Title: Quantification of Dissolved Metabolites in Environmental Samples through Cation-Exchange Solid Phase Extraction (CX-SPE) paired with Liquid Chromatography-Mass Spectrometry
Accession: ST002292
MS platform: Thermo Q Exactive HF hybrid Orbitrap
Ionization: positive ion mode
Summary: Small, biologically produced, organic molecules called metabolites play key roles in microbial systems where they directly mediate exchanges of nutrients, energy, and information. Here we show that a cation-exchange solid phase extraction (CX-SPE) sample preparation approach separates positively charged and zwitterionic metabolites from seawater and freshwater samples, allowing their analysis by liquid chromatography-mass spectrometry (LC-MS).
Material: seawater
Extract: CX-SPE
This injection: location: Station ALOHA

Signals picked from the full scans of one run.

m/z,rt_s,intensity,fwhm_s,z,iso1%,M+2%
358.234,247,1.7e4,18,-,-,-
226.054,247,1.6e4,7,-,-,-
503.124,248,5.4e4,62,-,-,-
195.088,248,3.1e4,205,-,-,-
247.166,248,2.2e4,7,-,-,-
167.082,248,2.0e4,26,-,-,-
299.160,249,3.4e4,57,-,-,-
210.059,249,2.6e4,104,-,-,-
194.129,249,2.3e4,33,-,-,-
163.123,249,2.2e4,13,-,-,-
149.060,249,2.0e4,19,-,-,-
181.034,249,1.8e4,7,-,-,-
467.147,249,1.7e4,5,-,-,-
277.155,249,2.4e4,23,-,-,-
123.081,249,2.3e4,19,-,-,-
113.084,249,2.3e4,28,-,-,-
540.535,249,2.0e4,10,-,-,-
100.087,249,2.0e4,32,-,-,-
177.114,249,2.0e4,12,-,-,-
355.103,249,1.9e4,8,-,-,-
235.108,249,1.7e4,13,-,-,-
105.045,250,1.2e5,10,-,-,-
143.082,250,5.8e4,102,-,-,-
170.027,250,2.6e4,20,-,-,-
163.087,250,2.0e4,37,-,-,-
708.513,250,1.6e4,8,-,-,-
205.097,251,3.7e4,36,-,-,-
302.223,251,1.7e4,5,-,-,-
189.020,251,1.6e4,6,-,-,-
421.234,252,3.1e4,57,-,-,-
141.066,253,4.4e4,36,-,-,-
590.064,253,2.5e4,12,-,-,-
410.375,253,2.1e4,6,-,-,-
95.050,253,2.1e4,26,-,-,-
134.097,253,2.0e4,6,-,-,-
410.184,253,1.8e4,6,-,-,-
73.066,254,2.2e4,46,-,-,-
416.021,254,1.8e4,8,-,-,-
105.074,254,1.8e4,22,-,-,-
146.081,255,6.6e4,25,-,-,-
258.080,255,2.6e4,37,-,-,-
220.170,255,2.0e4,18,-,-,-
308.197,255,1.8e4,26,-,-,-
383.134,255,1.7e4,7,-,-,-
177.033,256,2.7e4,13,-,-,-
61.062,257,1.8e4,7,-,-,-
212.165,257,1.6e4,8,-,-,-
117.103,258,3.1e4,128,-,-,-
153.077,258,2.2e4,23,-,-,-
506.040,258,1.9e4,29,-,-,-
180.109,258,1.8e4,7,-,-,-
213.094,259,1.3e5,10,-,-,-
657.255,259,2.4e4,7,-,-,-
120.066,259,2.3e4,69,-,-,-
225.123,259,2.2e4,16,-,-,-
381.239,259,1.9e4,6,-,-,-
258.243,259,1.6e4,7,-,-,-
252.138,260,2.3e4,17,-,-,-
172.133,260,1.9e4,15,-,-,-
121.076,260,1.8e4,18,-,-,-
226.211,260,1.6e4,9,-,-,-
105.045,261,1.1e5,8,-,-,-
173.071,261,2.5e4,27,-,-,-
132.056,261,2.2e4,64,-,-,-
216.124,261,2.1e4,32,-,-,-
352.321,261,1.7e4,8,-,-,-
115.087,262,1.3e5,31,-,-,-
164.118,262,2.2e4,12,-,-,-
164.093,262,2.0e4,10,-,-,-
126.055,262,1.8e4,18,-,-,-
180.113,262,1.7e4,7,-,-,-
105.034,262,1.7e4,5,-,-,-
294.033,263,3.5e4,67,-,-,-
138.055,263,2.2e4,11,-,-,-
209.129,263,2.1e4,23,-,-,-
252.123,263,1.8e4,10,-,-,-
207.124,263,1.8e4,7,-,-,-
211.295,263,1.7e4,8,-,-,-
331.187,263,1.7e4,14,-,-,-
302.223,263,1.7e4,10,-,-,-
192.066,264,3.5e4,30,-,-,-
370.187,264,1.8e4,14,-,-,-
335.160,264,1.7e4,9,-,-,-
422.203,264,1.7e4,10,-,-,-
524.217,264,1.6e4,8,-,-,-
227.289,265,2.2e4,59,-,-,-
141.114,265,2.1e4,29,-,-,-
256.264,265,1.8e4,9,-,-,-
235.108,265,1.8e4,7,-,-,-
135.102,265,1.7e4,20,-,-,-
97.040,265,6.4e4,32,-,-,-
105.045,267,1.1e5,9,-,-,-
371.229,267,2.0e4,23,-,-,-
250.942,267,2.0e4,10,-,-,-
406.204,267,1.9e4,9,-,-,-
225.033,268,5.0e4,19,-,-,-
126.078,268,2.9e4,60,-,-,-
123.081,270,2.6e4,63,-,-,-
178.987,270,2.4e4,82,-,-,-
78.956,270,2.0e4,27,-,-,-
163.123,270,1.9e4,15,-,-,-
194.129,270,1.9e4,38,-,-,-
406.057,270,1.7e4,11,-,-,-
344.229,271,2.0e4,25,-,-,-
318.301,271,1.6e4,12,-,-,-
135.044,271,1.6e4,7,-,-,-
294.134,272,2.5e4,82,-,-,-
398.265,272,1.8e4,7,-,-,-
67.030,272,1.7e4,13,-,-,-
398.126,273,3.1e4,73,-,-,-
474.145,273,3.0e4,50,-,-,-
88.022,273,2.3e4,47,-,-,-
277.155,273,2.1e4,13,-,-,-
177.114,273,2.0e4,12,-,-,-
215.139,273,1.9e4,10,-,-,-
251.223,273,1.8e4,6,-,-,-
445.667,274,3.4e4,59,-,-,-
144.928,274,2.5e4,28,-,-,-
134.097,274,2.2e4,31,-,-,-
370.234,274,1.8e4,20,-,-,-
401.207,274,1.7e4,16,-,-,-
181.034,275,2.4e4,20,-,-,-
192.102,275,1.8e4,11,-,-,-
388.197,275,1.8e4,10,-,-,-
213.094,276,1.3e5,13,-,-,-
550.710,276,3.2e4,57,-,-,-
382.201,276,2.4e4,68,-,-,-
505.121,276,2.2e4,35,-,-,-
405.136,276,2.2e4,17,-,-,-
410.184,276,2.1e4,15,-,-,-
100.087,276,2.1e4,27,-,-,-
452.322,276,2.1e4,64,-,-,-
86.097,276,2.0e4,23,-,-,-
354.337,276,1.9e4,9,-,-,-
111.081,276,1.9e4,13,-,-,-
240.123,276,1.8e4,25,-,-,-
167.045,277,5.3e4,19,-,-,-
212.900,277,2.6e4,45,-,-,-
464.994,277,2.3e4,20,-,-,-
151.033,277,2.1e4,47,-,-,-
131.082,277,2.1e4,34,-,-,-
493.328,277,2.1e4,14,-,-,-
225.123,277,2.1e4,23,-,-,-
383.134,277,2.0e4,10,-,-,-
224.128,277,2.0e4,9,-,-,-
314.180,277,1.9e4,14,-,-,-
108.056,277,1.7e4,26,-,-,-
235.913,277,1.7e4,7,-,-,-
211.295,278,2.8e4,13,-,-,-
168.066,278,2.6e4,37,-,-,-
102.067,278,2.3e4,62,-,-,-
288.208,278,1.8e4,17,-,-,-
105.045,279,1.2e5,19,-,-,-
261.160,279,2.4e4,29,-,-,-
484.058,279,2.3e4,55,-,-,-
536.166,279,2.3e4,18,-,-,-
258.170,279,2.2e4,14,-,-,-
161.096,279,2.2e4,13,-,-,-
114.067,279,2.0e4,40,-,-,-
416.215,280,2.1e4,15,-,-,-
82.053,280,1.9e4,30,-,-,-
172.097,280,1.8e4,11,-,-,-
113.084,280,1.6e4,17,-,-,-
243.134,280,1.6e4,26,-,-,-
369.101,281,2.4e4,20,-,-,-
328.203,281,2.3e4,11,-,-,-
211.108,281,2.2e4,51,-,-,-
82.946,281,1.9e4,12,-,-,-
657.256,281,1.8e4,15,-,-,-
358.234,281,1.8e4,8,-,-,-
183.102,281,1.7e4,9,-,-,-
198.113,282,2.9e4,119,-,-,-
143.118,282,2.5e4,86,-,-,-
222.113,282,2.0e4,23,-,-,-
164.136,282,2.0e4,11,-,-,-
170.097,282,1.6e4,8,-,-,-
467.147,283,2.8e4,36,-,-,-
371.229,283,2.6e4,5,-,-,-
110.080,283,2.5e4,62,-,-,-
288.145,283,2.4e4,101,-,-,-
120.102,283,2.3e4,6,-,-,-
273.976,283,2.2e4,24,-,-,-
91.042,283,1.9e4,16,-,-,-
106.066,283,1.9e4,12,-,-,-
149.060,283,1.7e4,20,-,-,-
175.108,283,1.7e4,8,-,-,-
224.092,284,2.0e4,19,-,-,-
461.140,286,3.0e4,70,-,-,-
144.102,286,2.4e4,24,-,-,-
410.184,286,2.1e4,7,-,-,-
439.211,286,1.7e4,4,-,-,-
340.123,287,2.7e4,60,-,-,-
224.100,287,2.5e4,44,-,-,-
259.166,287,2.0e4,9,-,-,-
182.081,287,1.9e4,11,-,-,-
101.080,287,1.7e4,8,-,-,-
179.064,288,2.4e4,35,-,-,-
286.202,288,2.2e4,30,-,-,-
216.033,289,2.7e4,37,-,-,-
315.218,289,2.6e4,33,-,-,-
308.197,289,2.4e4,62,-,-,-
139.098,289,2.2e4,55,-,-,-
172.133,289,2.1e4,20,-,-,-
209.129,289,1.9e4,10,-,-,-
108.056,289,1.8e4,15,-,-,-
104.108,289,1.7e4,17,-,-,-
103.055,289,1.7e4,8,-,-,-
140.071,290,1.1e5,30,-,-,-
272.092,290,2.4e4,21,-,-,-
141.102,290,1.7e4,8,-,-,-
152.107,290,1.6e4,8,-,-,-
331.187,291,1.8e4,21,-,-,-
297.160,292,3.0e4,204,-,-,-
384.157,292,2.2e4,26,-,-,-
540.535,292,2.1e4,25,-,-,-
179.118,292,1.9e4,16,-,-,-
236.129,292,1.9e4,16,-,-,-
256.264,292,1.9e4,33,-,-,-
155.087,293,2.3e4,13,-,-,-
590.064,293,2.2e4,18,-,-,-
436.343,293,2.1e4,48,-,-,-
134.118,293,1.9e4,20,-,-,-
420.121,294,1.0e5,163,-,-,-
126.055,294,1.7e4,32,-,-,-
268.015,295,1.2e5,337,-,-,-
157.170,295,5.6e4,107,-,-,-
245.113,295,2.4e4,23,-,-,-
355.103,295,1.8e4,15,-,-,-
61.062,295,1.8e4,7,-,-,-
105.045,296,1.2e5,8,-,-,-
244.264,296,3.0e4,32,-,-,-
399.972,296,2.4e4,60,-,-,-
210.185,296,2.0e4,14,-,-,-
151.033,296,2.0e4,9,-,-,-
105.074,296,1.7e4,22,-,-,-
251.985,296,1.7e4,8,-,-,-
484.178,296,4.7e4,23,-,-,-
226.122,296,3.5e4,66,-,-,-
222.113,296,2.6e4,6,-,-,-
316.176,296,2.3e4,17,-,-,-
153.077,296,2.0e4,47,-,-,-
416.374,296,1.8e4,12,-,-,-
245.079,296,1.8e4,16,-,-,-
259.166,296,1.7e4,25,-,-,-
421.234,297,2.8e4,81,-,-,-
207.124,297,2.4e4,19,-,-,-
370.187,297,2.1e4,18,-,-,-
663.454,297,2.1e4,30,-,-,-
358.234,297,2.1e4,7,-,-,-
708.512,297,2.0e4,16,-,-,-
318.301,297,1.9e4,18,-,-,-
167.118,297,1.9e4,39,-,-,-
401.207,297,1.8e4,7,-,-,-
294.134,298,2.5e4,34,-,-,-
244.118,298,2.5e4,60,-,-,-
261.160,298,2.4e4,32,-,-,-
164.107,298,2.3e4,82,-,-,-
195.077,298,2.2e4,23,-,-,-
385.197,298,1.8e4,20,-,-,-
230.118,298,1.6e4,12,-,-,-
105.045,299,1.0e5,6,-,-,-
167.082,299,2.3e4,73,-,-,-
104.107,299,2.2e4,5,-,-,-
407.050,299,2.1e4,8,-,-,-
371.327,299,1.8e4,11,-,-,-
464.993,299,1.7e4,6,-,-,-
127.062,299,1.6e4,9,-,-,-
381.239,300,2.6e4,33,-,-,-
297.192,300,2.3e4,19,-,-,-
105.034,300,2.1e4,27,-,-,-
329.171,300,2.0e4,28,-,-,-
283.166,300,1.8e4,5,-,-,-
168.066,300,1.8e4,14,-,-,-
246.134,301,3.4e4,45,-,-,-
255.207,301,2.6e4,69,-,-,-
247.166,301,2.6e4,21,-,-,-
158.118,301,2.6e4,72,-,-,-
227.184,301,2.5e4,24,-,-,-
288.207,301,2.1e4,7,-,-,-
141.139,301,2.0e4,12,-,-,-
273.147,301,1.8e4,11,-,-,-
141.047,302,6.9e4,26,-,-,-
110.097,302,5.7e4,21,-,-,-
233.915,302,2.7e4,9,-,-,-
202.108,302,2.5e4,37,-,-,-
163.087,302,2.2e4,34,-,-,-
245.026,302,1.9e4,7,-,-,-
227.283,302,1.9e4,7,-,-,-
224.128,302,1.8e4,11,-,-,-
209.129,302,1.7e4,22,-,-,-
94.053,303,1.9e4,5,-,-,-
238.108,303,1.7e4,6,-,-,-
172.133,304,1.8e4,13,-,-,-
335.029,305,3.1e4,17,-,-,-
153.102,305,2.4e4,44,-,-,-
173.092,305,2.3e4,24,-,-,-
536.166,305,1.9e4,11,-,-,-
118.111,305,1.6e4,7,-,-,-
118.117,306,3.2e4,17,-,-,-
88.051,306,1.9e4,10,-,-,-
410.184,306,1.8e4,12,-,-,-
234.185,307,2.2e4,33,-,-,-
61.062,307,1.8e4,15,-,-,-
530.143,308,1.3e5,23,-,-,-
382.110,308,2.6e4,10,-,-,-
371.229,308,2.5e4,34,-,-,-
420.006,308,2.1e4,13,-,-,-
172.097,308,1.8e4,7,-,-,-
179.064,308,1.6e4,6,-,-,-
127.073,309,1.0e5,345,-,-,-
223.977,309,4.9e4,253,-,-,-
170.081,309,3.0e4,33,-,-,-
277.922,309,3.0e4,14,-,-,-
207.124,309,2.6e4,7,-,-,-
154.050,309,2.3e4,38,-,-,-
211.295,309,2.2e4,22,-,-,-
182.118,309,1.9e4,6,-,-,-
432.281,309,1.7e4,16,-,-,-
615.121,309,7.1e4,15,-,-,-
678.997,309,6.0e4,19,-,-,-
487.655,309,4.6e4,11,-,-,-
680.995,309,3.3e4,19,-,-,-
148.994,309,3.2e4,20,-,-,-
189.020,309,2.3e4,6,-,-,-
141.114,309,2.1e4,29,-,-,-
191.082,309,2.0e4,16,-,-,-
240.123,309,2.0e4,10,-,-,-
258.169,309,1.6e4,14,-,-,-
323.175,310,4.4e4,9,-,-,-
123.941,310,3.1e4,16,-,-,-
222.113,310,2.3e4,6,-,-,-
424.599,310,2.3e4,8,-,-,-
233.915,310,2.2e4,9,-,-,-
240.142,310,2.1e4,27,-,-,-
88.022,310,1.8e4,18,-,-,-
170.097,310,1.6e4,14,-,-,-
251.991,311,4.9e4,184,-,-,-
105.045,312,1.2e5,22,-,-,-
192.945,312,5.8e4,15,-,-,-
277.199,312,4.9e4,262,-,-,-
489.011,312,4.2e4,17,-,-,-
531.145,312,2.8e4,20,-,-,-
181.113,312,2.7e4,15,-,-,-
700.097,312,2.5e4,11,-,-,-
337.184,312,2.2e4,21,-,-,-
216.124,312,2.1e4,20,-,-,-
226.211,312,1.9e4,6,-,-,-
371.327,312,1.8e4,7,-,-,-
164.136,312,1.8e4,6,-,-,-
147.055,312,1.7e4,6,-,-,-
225.123,312,1.7e4,15,-,-,-
358.234,312,1.7e4,10,-,-,-
388.197,312,1.6e4,9,-,-,-
382.201,312,1.6e4,10,-,-,-
404.033,313,1.2e5,18,-,-,-
339.265,313,2.5e4,68,-,-,-
314.180,313,2.4e4,35,-,-,-
257.165,314,6.3e4,289,-,-,-
127.050,314,4.1e4,48,-,-,-
134.090,314,3.2e4,19,-,-,-
407.051,314,2.5e4,24,-,-,-
91.042,314,1.9e4,26,-,-,-
209.013,314,1.8e4,26,-,-,-
256.264,314,1.7e4,21,-,-,-
410.375,314,1.6e4,13,-,-,-
181.102,315,6.2e4,16,-,-,-
102.067,315,2.1e4,10,-,-,-
167.090,315,2.0e4,10,-,-,-
506.040,316,1.6e4,6,-,-,-
172.097,316,1.6e4,8,-,-,-
135.097,317,1.1e5,16,1,15,-
115.051,317,2.7e4,15,-,-,-
126.078,317,2.6e4,13,-,-,-
132.056,317,2.0e4,18,-,-,-
179.064,317,1.6e4,12,-,-,-
78.956,318,2.1e4,27,-,-,-
109.102,318,1.9e4,6,-,-,-
101.080,318,1.9e4,7,-,-,-
182.045,318,1.8e4,9,-,-,-
657.255,318,1.7e4,8,-,-,-
145.986,319,2.5e4,102,-,-,-
103.055,319,2.0e4,8,-,-,-
250.942,319,1.7e4,23,-,-,-
331.187,319,1.6e4,8,-,-,-
118.069,320,2.0e4,7,-,-,-
187.119,320,2.0e4,12,-,-,-
222.113,320,1.6e4,7,-,-,-
173.071,321,1.8e4,8,-,-,-
128.131,324,1.3e5,18,-,-,-
323.057,324,3.8e4,207,-,-,-
127.125,324,3.0e4,19,-,-,-
244.264,324,2.2e4,16,-,-,-
173.130,324,2.2e4,8,-,-,-
135.044,324,2.0e4,13,-,-,-
181.034,324,1.9e4,7,-,-,-
168.066,324,1.9e4,19,-,-,-
144.081,324,1.8e4,7,-,-,-
220.170,324,1.8e4,16,-,-,-
151.092,324,3.6e4,30,-,-,-
163.108,324,2.5e4,25,-,-,-
